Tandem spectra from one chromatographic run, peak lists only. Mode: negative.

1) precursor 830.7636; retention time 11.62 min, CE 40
-----
813.7009=51
675.4724=56
428.2432=58
342.3064=51
301.0047=100
159.1798=50
60.9006=47
-----

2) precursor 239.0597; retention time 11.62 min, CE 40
-----
239.0622=3
223.0280=100
222.9933=3
218.9894=2
149.0103=3
102.9557=4
91.0210=8
74.9896=5
-----

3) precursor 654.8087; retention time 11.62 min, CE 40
-----
500.0023=11
430.2265=10
377.0470=10
309.3183=15
308.8439=11
301.0151=13
300.9802=32
227.2186=10
215.1020=100
215.0758=37
97.0172=10
54.0235=10
-----

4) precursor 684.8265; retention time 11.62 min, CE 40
-----
301.0222=32
300.9789=100
221.1074=39
174.9562=46
-----

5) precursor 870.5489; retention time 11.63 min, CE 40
-----
755.4958=21
729.6880=26
709.9797=41
439.0246=19
301.0156=65
300.9720=100
270.0388=20
250.0818=19
163.1653=21
112.9852=39
-----

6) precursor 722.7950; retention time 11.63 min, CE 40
-----
710.6285=34
396.7002=14
300.9814=100
217.7455=15
202.1371=14
185.9398=14
84.9860=14
54.9018=14
-----

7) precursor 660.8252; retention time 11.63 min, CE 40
-----
656.6508=58
593.4031=49
531.0854=48
301.0219=56
300.9752=100
193.8586=51
-----

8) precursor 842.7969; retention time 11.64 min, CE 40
-----
805.7478=31
711.4350=37
592.9527=27
467.1148=32
301.0079=100
300.9662=47
59.0609=23
-----

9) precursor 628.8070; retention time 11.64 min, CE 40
-----
301.0126=61
300.9712=100
104.0556=35
95.0626=30
-----

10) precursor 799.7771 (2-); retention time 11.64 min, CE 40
-----
1366.8762=14
814.8489=11
358.2951=11
342.5279=11
301.0139=21
300.9765=21
216.4382=100
123.3414=10
-----

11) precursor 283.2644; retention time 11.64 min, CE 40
-----
283.2642=100
262.9952=5
242.9908=3
223.0026=3
214.9940=3
154.9484=3
152.9493=4
148.9567=3
146.9633=4
127.8584=3
124.9549=6
114.0939=3
-----

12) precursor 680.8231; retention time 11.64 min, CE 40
-----
386.0342=26
335.7598=27
301.0149=76
300.9710=100
117.0356=22
-----

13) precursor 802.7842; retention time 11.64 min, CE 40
-----
742.5452=19
710.3328=8
506.2774=4
301.0045=25
300.9619=8
279.2331=100
272.0255=4
255.2327=38
174.0436=4
164.8251=4
133.9708=4
78.9584=9
-----

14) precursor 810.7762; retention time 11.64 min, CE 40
-----
499.7889=57
301.0143=100
300.9575=92
264.0133=52
155.8378=54
123.9720=53
86.8808=48
78.9587=48
-----

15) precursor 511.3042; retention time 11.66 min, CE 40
-----
511.3045=100
451.0118=5
442.8672=7
317.6979=4
312.9070=9
306.9161=47
304.9148=25
301.0160=17
300.9716=21
283.2644=91
182.9469=6
176.9620=19
174.9554=58
152.9950=26
148.9668=8
146.9602=37
118.9655=4
109.0792=4
78.9585=11
77.0645=4
54.9399=4
-----

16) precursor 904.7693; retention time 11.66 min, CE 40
-----
731.8206=11
528.0204=11
300.9874=26
216.1942=100
216.1737=11
213.2733=10
155.0079=10
134.8359=9
98.1147=10
84.0848=8
79.9986=9
-----

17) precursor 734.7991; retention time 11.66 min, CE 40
-----
474.7515=31
300.9970=100
300.9481=33
133.0860=36
-----

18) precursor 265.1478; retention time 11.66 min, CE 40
-----
265.1479=100
250.9240=4
244.9876=7
222.9264=3
216.9921=7
178.9939=3
148.9580=4
134.9775=3
130.9447=2
120.9618=4
115.9206=3
112.9859=6
97.8991=2
96.9590=68
95.9060=2
75.1031=1
-----

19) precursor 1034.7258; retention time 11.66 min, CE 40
-----
650.2894=9
639.5349=7
506.9897=10
442.4196=7
358.2506=8
353.9847=8
343.6973=8
300.9816=27
271.8973=7
214.7663=100
-----

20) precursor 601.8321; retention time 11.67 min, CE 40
-----
301.0060=25
300.9697=23
245.1601=12
215.0760=30
215.0497=100
188.1283=11
95.0477=10
-----

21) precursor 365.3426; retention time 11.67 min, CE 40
-----
365.3425=100
324.9976=4
301.0016=20
296.8825=29
228.9684=4
166.9234=39
160.9776=10
146.9612=4
142.0951=4
138.9284=22
132.9817=10
126.9850=4
116.9864=4
64.0246=3
-----

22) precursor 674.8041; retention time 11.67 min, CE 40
-----
501.4194=60
331.3678=65
301.0186=83
300.9717=100
283.0461=55
-----

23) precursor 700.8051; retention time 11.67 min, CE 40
-----
564.8389=36
434.8780=39
304.9147=50
301.0108=24
214.1969=55
214.1703=83
174.9553=100
146.9606=58
62.9887=9
-----

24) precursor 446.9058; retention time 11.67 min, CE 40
-----
310.9325=8
300.9813=3
242.9434=45
174.9553=100
164.9288=2
146.9601=46
118.9660=3
-----

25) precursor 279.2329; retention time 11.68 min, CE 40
-----
279.2329=100
259.0022=2
250.9197=28
238.9957=3
222.9247=16
194.9292=7
190.9938=2
174.9554=25
166.9359=3
164.9264=20
148.9563=72
146.9602=28
136.9316=9
134.9777=2
120.9610=55
118.9652=6
106.9280=2
104.9594=2
92.9658=5
-----

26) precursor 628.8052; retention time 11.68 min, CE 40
-----
300.9969=100
205.1475=16
110.8142=15
94.0678=14
74.3017=13
62.5036=32
62.5000=16
57.7601=14
57.3751=12
-----

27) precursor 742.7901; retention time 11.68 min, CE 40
-----
711.6892=2
480.3162=3
301.0126=5
300.9687=5
279.2331=100
279.2010=3
279.1835=2
255.2327=38
168.0435=4
78.9580=11
59.0130=2
-----

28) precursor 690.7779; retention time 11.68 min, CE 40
-----
669.1166=29
301.0434=41
300.9836=100
106.1281=25
-----

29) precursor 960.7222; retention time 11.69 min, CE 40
-----
710.7477=51
301.0083=100
300.9669=52
262.0459=21
67.0640=20
-----

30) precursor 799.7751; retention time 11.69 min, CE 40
-----
710.8101=36
554.1016=15
301.0016=100
246.5419=16
241.5586=13
101.4499=13
77.3054=12
72.8407=15
62.5358=16
62.5327=30
61.3459=15
59.2255=13
-----

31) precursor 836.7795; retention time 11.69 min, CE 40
-----
808.4838=13
709.6359=27
454.9037=12
405.7441=11
401.0313=12
329.7427=10
300.9850=100
140.0687=13
-----

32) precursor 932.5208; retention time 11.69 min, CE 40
-----
924.1226=31
710.0750=43
627.3041=36
301.0161=61
300.9749=100
174.9572=39
146.9617=31
-----

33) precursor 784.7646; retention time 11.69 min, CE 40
-----
709.4215=40
658.2062=19
654.6864=20
301.0077=100
300.9658=45
282.2761=17
238.1505=20
-----

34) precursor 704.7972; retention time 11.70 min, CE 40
-----
628.8020=18
531.5811=18
475.5827=17
300.9850=100
174.9574=17
150.8524=16
136.1077=16
-----

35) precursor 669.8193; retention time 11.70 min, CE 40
-----
408.1837=17
403.8912=13
348.3656=13
302.8249=13
301.0198=38
300.9766=100
176.9012=18
175.9780=14
79.0618=17
-----

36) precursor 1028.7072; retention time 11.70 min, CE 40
-----
709.4579=25
524.9261=15
300.9841=100
174.0410=13
-----

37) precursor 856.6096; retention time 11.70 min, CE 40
-----
779.3922=29
709.4753=50
560.9977=23
509.3990=25
471.4379=25
301.0135=83
300.9698=100
101.0267=24
78.9584=29
-----

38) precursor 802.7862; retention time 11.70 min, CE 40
-----
742.5372=17
300.9985=13
300.9418=4
286.3074=3
279.2326=100
255.2321=39
221.7539=3
151.1999=3
94.0593=3
78.9584=14
-----

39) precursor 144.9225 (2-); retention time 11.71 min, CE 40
-----
219.6050=66
214.4086=65
112.9057=62
86.5005=64
84.1453=65
62.4733=100
-----

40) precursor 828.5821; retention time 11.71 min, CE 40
-----
801.0534=11
710.5697=17
300.9901=100
279.2373=15
267.0777=10
-----

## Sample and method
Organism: Triticum aestivum
Instrument: Thermo Q Exactive HF-X Orbitrap
Study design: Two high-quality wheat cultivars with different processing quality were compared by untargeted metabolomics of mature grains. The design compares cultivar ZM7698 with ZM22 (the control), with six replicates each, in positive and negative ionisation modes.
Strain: Zhoumai 22
Method: negative polarity, C18
Extract: 80% methanol
Material: grain
Run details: sample source: wheat grains
Title: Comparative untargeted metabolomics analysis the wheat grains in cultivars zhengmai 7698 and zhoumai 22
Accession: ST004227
